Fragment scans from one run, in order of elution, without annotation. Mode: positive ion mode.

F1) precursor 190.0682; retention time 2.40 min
{"productMz": [97.9920, 126.0454, 133.0205, 139.0517, 144.0048, 145.0131, 148.0567, 161.0652, 162.0697, 167.9760, 168.0580, 190.0688],
 "ab": [63, 60, 43, 83, 31, 30, 51, 409, 38, 57, 53, 1000]}

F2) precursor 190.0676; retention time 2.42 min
{"productMz": [117.0366, 122.0693, 124.9871, 139.0517, 148.9716, 155.0452, 156.9015, 161.0077, 161.0648, 163.0304, 169.0489, 171.1293, 184.9513, 188.0500, 190.0676],
 "ab": [73, 79, 65, 192, 54, 88, 42, 42, 566, 48, 81, 79, 56, 71, 1000]}

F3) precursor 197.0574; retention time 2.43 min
{"productMz": [83.0873, 89.0585, 97.9906, 120.0248, 138.9015, 145.0501, 146.0404, 148.0589, 151.0893, 155.0508, 168.0211, 168.0553, 179.1087, 185.9341, 186.9425, 197.0586],
 "ab": [85, 78, 41, 68, 78, 73, 66, 156, 41, 71, 92, 199, 71, 54, 85, 1000]}

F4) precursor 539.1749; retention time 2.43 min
{"productMz": [93.0713, 125.0012, 239.0860, 256.0529, 278.0756, 279.0092, 287.1425, 315.1617, 383.0843, 397.1577, 419.2247, 435.0155, 437.2419, 455.0569, 488.2874, 495.2565, 533.1999, 539.1742],
 "ab": [28, 24, 68, 28, 29, 39, 28, 29, 28, 25, 151, 31, 104, 43, 28, 25, 33, 1000]}

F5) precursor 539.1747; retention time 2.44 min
{"productMz": [230.1224, 239.0881, 265.1047, 300.0992, 324.1325, 375.2043, 411.0425, 415.1915, 419.2262, 420.2307, 428.5076, 458.0709, 492.9894, 523.2468, 524.8177, 536.1624, 537.2632, 539.1754],
 "ab": [37, 53, 40, 40, 39, 36, 29, 56, 130, 61, 30, 34, 40, 32, 33, 30, 31, 1000]}

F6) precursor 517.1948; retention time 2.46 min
{"productMz": [134.0874, 158.0656, 195.1141, 200.0767, 211.0867, 229.1249, 288.8322, 290.0303, 295.0334, 312.0820, 385.3441, 415.8573, 437.2423, 438.2441, 458.7671, 459.0233, 474.9588, 485.3711],
 "ab": [84, 68, 84, 65, 65, 68, 87, 101, 79, 68, 73, 109, 1000, 130, 101, 90, 84, 68]}

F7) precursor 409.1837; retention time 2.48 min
{"productMz": [150.0800, 162.0842, 299.1026, 363.1385, 363.1695, 407.1878, 409.1834],
 "ab": [30, 24, 28, 29, 31, 1000, 963]}

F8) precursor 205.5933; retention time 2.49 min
{"productMz": [117.0395, 119.0020, 125.0349, 126.0439, 139.0510, 140.0625, 143.0002, 145.0153, 152.0613, 160.0716, 160.9307, 161.0645, 163.0315, 174.0711, 177.0446, 183.0775, 189.0442, 196.0830],
 "ab": [64, 72, 53, 74, 66, 61, 59, 144, 53, 78, 68, 242, 66, 59, 62, 1000, 115, 62]}

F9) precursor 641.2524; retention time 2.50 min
{"productMz": [89.0586, 133.0857, 156.0096, 177.1116, 178.1199, 221.1387, 271.0293, 272.0367, 371.2268, 372.2315, 373.2313, 602.0084],
 "ab": [185, 232, 62, 133, 25, 38, 135, 37, 1000, 109, 25, 23]}

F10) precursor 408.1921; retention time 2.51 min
{"productMz": [349.1829, 350.1877, 408.1915],
 "ab": [547, 101, 1000]}

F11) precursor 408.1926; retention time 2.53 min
{"productMz": [349.1831, 350.1857, 408.1918],
 "ab": [507, 71, 1000]}

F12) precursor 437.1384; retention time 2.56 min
{"productMz": [115.9581, 159.0318, 178.0426, 194.0940, 203.0555, 211.0436, 221.0663, 226.8707, 233.0679, 235.1043, 245.9919, 247.0851, 291.1124, 303.0748, 335.1420, 379.1266, 435.2137, 437.1389],
 "ab": [28, 80, 28, 49, 36, 30, 56, 30, 103, 28, 36, 28, 28, 29, 33, 102, 68, 1000]}

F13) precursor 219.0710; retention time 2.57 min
{"productMz": [93.0683, 126.0428, 132.9824, 146.0424, 148.0590, 159.0560, 161.0638, 168.0537, 190.0692, 217.0679, 219.0701],
 "ab": [62, 112, 69, 133, 86, 164, 83, 317, 288, 52, 1000]}

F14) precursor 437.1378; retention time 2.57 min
{"productMz": [141.9564, 181.0827, 195.0887, 205.0962, 221.0722, 228.9517, 242.9136, 252.0886, 267.0993, 329.0559, 331.1679, 343.0356, 362.9856, 377.2244, 379.1312, 417.2260, 435.1880, 437.1381],
 "ab": [55, 57, 55, 57, 128, 61, 53, 61, 65, 55, 71, 75, 63, 71, 156, 65, 87, 1000]}

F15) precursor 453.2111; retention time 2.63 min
{"productMz": [393.2090, 394.2116, 451.2148, 453.2143],
 "ab": [126, 25, 1000, 115]}

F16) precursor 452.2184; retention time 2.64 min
{"productMz": [393.2101, 394.2137, 452.2188],
 "ab": [638, 93, 1000]}

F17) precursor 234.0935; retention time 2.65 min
{"productMz": [113.0348, 139.0526, 140.0510, 146.0426, 159.0536, 161.0705, 162.0640, 174.0761, 181.0675, 183.0792, 187.0252, 189.0450, 203.0733, 205.0932, 207.0552, 219.1278, 231.0303, 234.0939],
 "ab": [44, 120, 37, 99, 48, 121, 48, 39, 41, 108, 84, 55, 40, 56, 97, 37, 50, 1000]}

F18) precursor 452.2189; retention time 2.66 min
{"productMz": [393.2100, 394.2114, 395.2153, 452.2176],
 "ab": [573, 80, 24, 1000]}

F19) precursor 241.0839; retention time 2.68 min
{"productMz": [112.0200, 117.0397, 126.0411, 128.8880, 137.0380, 139.0515, 146.0425, 148.0566, 152.0592, 159.0477, 168.0542, 176.9052, 183.0784, 189.0488, 190.0670, 203.0742, 212.0810, 241.0831],
 "ab": [90, 149, 75, 79, 75, 333, 117, 117, 83, 143, 328, 75, 119, 83, 98, 147, 557, 1000]}

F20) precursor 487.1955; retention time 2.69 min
{"productMz": [107.0684, 135.1154, 239.1261, 266.1049, 267.1258, 283.1106, 297.0928, 328.1025, 371.8435, 386.1445, 406.4879, 409.0020, 429.1698, 430.1789, 440.1384, 467.1689, 484.1776, 485.1462],
 "ab": [194, 154, 171, 177, 183, 149, 171, 223, 166, 223, 223, 149, 1000, 206, 177, 149, 291, 154]}

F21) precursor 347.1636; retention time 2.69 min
{"productMz": [120.0842, 131.0455, 133.0913, 161.0614, 172.9499, 173.0946, 176.1092, 178.9723, 179.0466, 180.0412, 181.0442, 187.0754, 210.0716, 215.0655, 235.0403, 274.1439, 282.9951, 345.1494],
 "ab": [297, 281, 391, 485, 469, 313, 500, 531, 516, 578, 328, 406, 610, 500, 406, 485, 375, 1000]}

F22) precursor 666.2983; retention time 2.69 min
{"productMz": [162.1141, 181.0906, 196.0534, 319.1162, 321.0406, 328.8054, 377.1204, 433.0284, 469.1893, 506.6184, 507.2711, 511.2307, 548.3204, 569.3109, 570.3192, 571.3154, 649.2779, 664.3214],
 "ab": [81, 68, 70, 95, 70, 70, 75, 79, 84, 104, 66, 79, 68, 1000, 399, 81, 68, 66]}

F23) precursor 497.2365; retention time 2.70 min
{"productMz": [174.0030, 211.1146, 217.0363, 243.2720, 253.1811, 256.1005, 265.1071, 346.8038, 353.0339, 372.8431, 393.2041, 395.2724, 409.9999, 436.1129, 494.0706, 494.1180, 495.2408, 497.2349],
 "ab": [28, 31, 49, 43, 27, 30, 40, 36, 27, 28, 31, 28, 33, 32, 33, 40, 863, 1000]}

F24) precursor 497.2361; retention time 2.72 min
{"productMz": [155.0891, 321.0587, 331.9987, 374.9893, 400.0118, 436.2180, 438.1673, 440.0078, 488.1586, 495.2405, 497.2368],
 "ab": [15, 12, 16, 20, 12, 14, 13, 14, 16, 583, 1000]}

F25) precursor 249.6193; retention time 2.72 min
{"productMz": [89.0613, 139.0521, 144.9737, 145.0183, 152.0619, 153.8878, 161.0652, 163.0275, 174.0722, 176.1024, 181.0386, 183.0777, 189.0462, 205.0917, 207.0532, 227.1046, 228.1080, 233.0709],
 "ab": [75, 73, 77, 200, 85, 59, 374, 178, 115, 66, 67, 217, 379, 484, 355, 1000, 72, 482]}

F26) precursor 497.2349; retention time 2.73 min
{"productMz": [437.2376, 438.2353, 495.2408, 497.2370],
 "ab": [106, 29, 1000, 263]}

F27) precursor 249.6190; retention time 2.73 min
{"productMz": [89.0590, 139.0533, 145.0178, 152.0556, 161.0651, 163.0305, 174.0723, 183.0755, 189.0443, 190.0460, 196.0873, 205.0238, 205.0915, 205.1565, 207.0541, 225.0618, 227.1021, 233.0698],
 "ab": [139, 289, 324, 132, 621, 214, 236, 238, 379, 92, 139, 122, 487, 81, 519, 140, 1000, 544]}

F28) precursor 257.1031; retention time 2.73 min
{"productMz": [137.0342, 138.0264, 147.0364, 159.0469, 160.0464, 160.9950, 161.0680, 176.9845, 182.0549, 189.0460, 204.0729, 205.0155, 205.0897, 226.0849, 233.0666, 249.0465, 250.0224, 257.1048],
 "ab": [169, 156, 276, 173, 209, 173, 299, 159, 173, 226, 150, 312, 322, 153, 139, 322, 120, 1000]}

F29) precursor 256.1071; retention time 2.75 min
{"productMz": [138.0314, 139.0550, 146.0397, 147.0435, 152.0486, 159.0491, 161.0648, 168.0550, 174.0737, 181.0603, 182.0597, 183.0787, 190.0674, 204.0749, 205.0898, 227.1037, 234.0893, 256.1070],
 "ab": [171, 124, 79, 96, 52, 49, 134, 55, 68, 94, 49, 145, 48, 91, 188, 123, 66, 1000]}

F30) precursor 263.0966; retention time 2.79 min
{"productMz": [100.0774, 136.0411, 137.0561, 139.0505, 146.0429, 151.1127, 159.0301, 161.0667, 177.0603, 181.0633, 186.1290, 188.0407, 192.0628, 203.0709, 212.0793, 233.0738, 234.0905, 263.0948],
 "ab": [102, 83, 89, 182, 161, 86, 169, 214, 161, 154, 125, 91, 86, 146, 237, 161, 135, 1000]}

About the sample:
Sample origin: Homo sapiens
Instrument: maXis
Study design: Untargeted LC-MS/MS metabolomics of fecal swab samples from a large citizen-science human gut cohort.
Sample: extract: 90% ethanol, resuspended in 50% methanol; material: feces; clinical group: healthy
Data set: AmericanGut3K dataset
